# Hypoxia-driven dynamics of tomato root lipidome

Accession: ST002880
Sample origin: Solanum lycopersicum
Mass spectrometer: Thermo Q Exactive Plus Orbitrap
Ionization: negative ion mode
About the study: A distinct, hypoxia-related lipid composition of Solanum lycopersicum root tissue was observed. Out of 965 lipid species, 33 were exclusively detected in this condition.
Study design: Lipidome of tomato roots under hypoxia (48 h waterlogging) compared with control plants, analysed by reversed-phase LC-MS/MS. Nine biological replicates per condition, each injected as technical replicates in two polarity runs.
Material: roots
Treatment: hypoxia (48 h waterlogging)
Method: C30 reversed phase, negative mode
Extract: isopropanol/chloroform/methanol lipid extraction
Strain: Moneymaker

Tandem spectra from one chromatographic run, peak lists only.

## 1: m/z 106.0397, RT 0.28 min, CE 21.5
55.3218 18
70.9044 22
70.9074 100
75.6531 19
85.2765 22
106.0396 41

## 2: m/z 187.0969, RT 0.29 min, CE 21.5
57.9743 4
88.0773 3
97.9298 4
98.9375 4
99.9245 10
113.9247 11
115.9193 8
116.9271 6
125.0959 44
142.8968 4
142.9124 11
142.9430 4
143.8978 11
158.8922 11
159.8930 19
187.0968 100

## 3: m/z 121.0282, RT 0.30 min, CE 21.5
66.0066 6
68.9365 5
100.9246 17
104.0569 6
121.0283 100

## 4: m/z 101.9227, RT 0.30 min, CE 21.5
99.9244 100
101.9227 34

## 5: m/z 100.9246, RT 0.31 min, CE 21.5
99.9243 50
100.9036 1
100.9246 76
100.9321 100
100.9610 1
100.9670 1

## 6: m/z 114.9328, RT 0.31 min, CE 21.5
68.9942 8
97.9298 8
99.9243 65
114.9328 100

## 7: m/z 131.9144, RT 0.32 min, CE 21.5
70.0490 11
99.9243 17
100.9321 9
115.9194 100

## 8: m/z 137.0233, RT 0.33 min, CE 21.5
64.9170 11
93.0331 100
137.0233 92

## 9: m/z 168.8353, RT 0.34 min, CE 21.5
63.0238 5
96.9989 5
97.0645 8
125.0595 8
125.0957 64
134.8936 8
138.1408 6
168.8350 100

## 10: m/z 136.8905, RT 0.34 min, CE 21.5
93.0333 14
136.8906 100

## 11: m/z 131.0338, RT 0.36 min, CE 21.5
53.9189 7
85.0643 13
87.0435 32
99.9243 72
113.0228 7
113.9248 100
131.0336 10

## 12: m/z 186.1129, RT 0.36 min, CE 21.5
99.9243 11
125.0959 69
142.8972 12
142.9125 5
158.8918 21
186.1126 100

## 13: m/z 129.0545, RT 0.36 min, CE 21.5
84.9837 100
85.0278 24
99.9243 39
115.9191 14
129.0539 10

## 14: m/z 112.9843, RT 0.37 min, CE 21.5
68.9943 100
112.9842 9

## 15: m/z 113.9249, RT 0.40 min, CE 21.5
68.9942 17
69.9976 15
79.8742 1
97.9299 13
113.9249 100

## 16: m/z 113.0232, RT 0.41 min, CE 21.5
68.9943 100

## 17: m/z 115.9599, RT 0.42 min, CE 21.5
70.1756 17
99.9244 100

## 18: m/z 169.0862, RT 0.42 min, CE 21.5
53.0070 14
94.9353 12
97.0650 14
125.0598 18
125.0960 100
128.0468 11
134.8934 35
149.0350 11
169.0859 68

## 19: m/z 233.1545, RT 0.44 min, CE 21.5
178.9245 1
186.9462 1
188.9424 2
233.1543 100

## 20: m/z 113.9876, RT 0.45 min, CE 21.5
65.0532 6
68.9942 100
69.9976 93
73.9999 6
84.9747 6
89.8929 6
97.9300 77
113.9876 9

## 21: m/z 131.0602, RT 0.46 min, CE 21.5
65.0757 6
87.0439 34
98.9381 8
99.9244 70
113.9249 87
131.0605 100

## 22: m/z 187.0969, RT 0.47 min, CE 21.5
70.9075 15
92.9016 3
99.9242 13
113.9248 8
115.9193 3
116.9274 3
125.0590 3
125.0960 46
142.8970 8
142.9124 4
143.8977 13
158.8917 14
159.8927 15
187.0968 100

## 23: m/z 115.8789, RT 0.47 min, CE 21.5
70.4547 14
99.9243 100

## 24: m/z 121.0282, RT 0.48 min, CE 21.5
71.0076 19
71.0118 11
94.0282 7
111.9019 5
121.0283 100

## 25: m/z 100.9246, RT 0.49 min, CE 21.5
99.9244 47
100.8974 1
100.9031 1
100.9246 73
100.9322 100
101.0236 1

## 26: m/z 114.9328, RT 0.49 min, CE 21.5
68.9943 8
97.9298 9
99.9243 75
114.9328 100

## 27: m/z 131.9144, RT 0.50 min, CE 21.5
70.0480 9
99.9243 14
100.9323 6
115.9194 100

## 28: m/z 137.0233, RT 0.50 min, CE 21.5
93.0332 100
118.9223 17
137.0232 97

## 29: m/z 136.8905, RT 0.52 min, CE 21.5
93.0331 27
104.1383 3
127.0386 3
136.8905 100

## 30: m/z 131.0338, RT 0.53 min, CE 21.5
74.0341 6
87.0435 36
99.9242 68
113.9247 100
131.0339 21

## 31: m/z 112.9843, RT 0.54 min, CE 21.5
68.9942 100
112.9843 10

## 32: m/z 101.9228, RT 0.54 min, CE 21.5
99.9243 100
101.9227 33

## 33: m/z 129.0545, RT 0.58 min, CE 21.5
55.0809 8
84.9837 100
85.0277 14
99.9243 43
101.0226 10
115.9193 16
129.0543 14

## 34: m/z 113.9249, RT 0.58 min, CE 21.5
50.9360 1
55.8907 1
68.9943 15
69.9976 14
97.9299 12
113.9249 100

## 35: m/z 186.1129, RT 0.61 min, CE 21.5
54.0817 5
55.9106 5
71.0828 24
85.8824 5
125.0961 65
139.8887 8
142.8971 14
158.8921 17
167.9197 6
186.1129 100

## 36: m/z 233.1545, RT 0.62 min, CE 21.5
58.9553 1
64.0432 1
186.9445 1
209.2059 1
233.1543 100

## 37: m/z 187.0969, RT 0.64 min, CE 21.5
63.9222 3
97.9296 5
98.9378 4
99.9242 9
113.9248 10
115.9196 6
116.9268 6
125.0960 43
126.0995 4
142.8970 8
142.9115 3
143.8978 10
158.8922 12
159.8927 14
187.0969 100

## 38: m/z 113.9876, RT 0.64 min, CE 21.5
68.9943 87
69.9976 100
73.9535 7
97.9299 83
113.9879 11

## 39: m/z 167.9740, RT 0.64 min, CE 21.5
55.4298 6
65.4732 4
70.8076 17
70.8117 10
79.2403 5
125.0965 6
153.0060 6
167.9740 100

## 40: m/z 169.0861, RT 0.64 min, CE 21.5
68.9835 10
125.0591 9
125.0959 100
169.0862 42

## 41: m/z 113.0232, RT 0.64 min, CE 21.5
68.9943 100

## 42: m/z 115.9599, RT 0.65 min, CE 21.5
70.3474 9
99.9244 100
115.9604 6

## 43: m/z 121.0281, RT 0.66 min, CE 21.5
56.0440 5
92.9808 5
94.0284 4
100.9244 9
121.0282 100

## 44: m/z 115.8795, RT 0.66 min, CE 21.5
99.9244 100
115.8822 6

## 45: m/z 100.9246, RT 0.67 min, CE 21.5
99.9243 46
100.8979 1
100.9032 1
100.9246 67
100.9321 100
100.9632 1

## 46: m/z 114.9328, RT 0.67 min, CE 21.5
68.9942 5
97.9298 10
99.9243 79
114.9327 100

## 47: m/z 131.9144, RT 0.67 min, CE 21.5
99.9244 14
100.9321 6
115.9194 100

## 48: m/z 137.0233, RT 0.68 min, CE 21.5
70.9383 38
70.9425 38
88.0534 12
93.0332 100
98.0531 12
137.0236 99

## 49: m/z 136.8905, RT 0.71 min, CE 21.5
93.0333 20
120.0657 3
128.1275 3
136.8906 100

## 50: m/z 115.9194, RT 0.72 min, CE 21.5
99.9243 12
115.9194 100

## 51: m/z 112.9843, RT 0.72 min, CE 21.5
68.9943 100
112.9842 9

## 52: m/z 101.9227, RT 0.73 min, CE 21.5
99.9244 100
101.9227 35

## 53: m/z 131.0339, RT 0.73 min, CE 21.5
64.9877 5
85.0645 11
87.0439 24
98.9375 6
99.9242 47
113.9249 100
131.0337 14

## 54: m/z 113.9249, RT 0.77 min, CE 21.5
60.0738 1
68.9943 14
69.9976 12
97.9298 13
113.9249 100

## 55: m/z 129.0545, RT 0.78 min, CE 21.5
84.9836 100
85.0278 13
99.9244 55
114.0159 9
116.9269 11
129.0541 9

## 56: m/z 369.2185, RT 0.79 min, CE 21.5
66.9394 22
71.0408 50
71.0450 100
127.1591 27
180.1615 26
206.9560 24
233.1641 34
295.1804 54

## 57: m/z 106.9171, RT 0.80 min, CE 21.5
71.1180 75
71.1217 50
89.9244 72
100.1810 21
102.2875 23
106.9171 100

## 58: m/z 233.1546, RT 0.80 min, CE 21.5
83.0486 1
186.9451 1
233.1544 100

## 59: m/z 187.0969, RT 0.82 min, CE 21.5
73.9641 3
75.0417 3
97.9300 5
98.9379 4
99.9243 9
100.9322 4
113.9249 13
115.9199 5
116.9268 7
125.0959 46
126.0996 4
140.8881 3
142.8969 12
142.9126 5
143.8977 8
158.8923 13
159.8927 20
187.0971 100

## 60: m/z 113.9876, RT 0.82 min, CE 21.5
68.9943 91
69.9976 91
70.9941 33
81.0155 6
97.9299 100
113.9876 16

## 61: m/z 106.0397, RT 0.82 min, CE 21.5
55.0422 41
89.9241 59
106.0395 100

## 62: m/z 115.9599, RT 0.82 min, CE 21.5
70.8502 11
99.9244 100

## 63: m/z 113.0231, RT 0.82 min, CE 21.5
68.9943 100

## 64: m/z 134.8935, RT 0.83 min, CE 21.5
99.9244 1
117.9177 1
134.8934 100

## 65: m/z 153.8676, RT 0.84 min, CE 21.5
92.0923 1
94.9236 7
96.9208 4
96.9583 1
118.9228 1
126.9023 1
153.8676 100

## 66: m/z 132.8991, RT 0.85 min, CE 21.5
100.9322 9
115.9194 100
132.8990 15

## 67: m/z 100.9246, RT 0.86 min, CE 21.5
99.9244 32
100.8977 1
100.9247 27
100.9322 100

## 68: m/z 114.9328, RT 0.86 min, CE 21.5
68.9943 10
71.0122 8
97.9299 12
99.9244 97
114.9328 100

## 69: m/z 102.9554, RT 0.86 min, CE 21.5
57.0332 35
59.0487 8
74.9604 100
102.9554 99

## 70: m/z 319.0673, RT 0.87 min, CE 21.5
83.0123 8
89.0229 32
111.0074 5
112.9843 24
139.0025 7
229.0351 100
275.0775 4
319.0671 40

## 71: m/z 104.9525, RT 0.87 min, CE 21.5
51.1272 5
68.3009 6
70.1144 28
70.1188 27
76.9575 88
97.2683 9
104.9525 100

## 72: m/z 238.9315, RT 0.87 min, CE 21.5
102.9554 100
112.9843 9

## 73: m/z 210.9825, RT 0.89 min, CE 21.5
92.9266 100
94.9236 96
111.0074 6
142.9975 23
167.1069 11
173.0084 21
210.9825 35

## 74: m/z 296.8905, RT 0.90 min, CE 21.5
92.9266 100
94.9236 6
102.9554 50
134.0460 14
160.9145 10
228.9025 9
261.1341 5
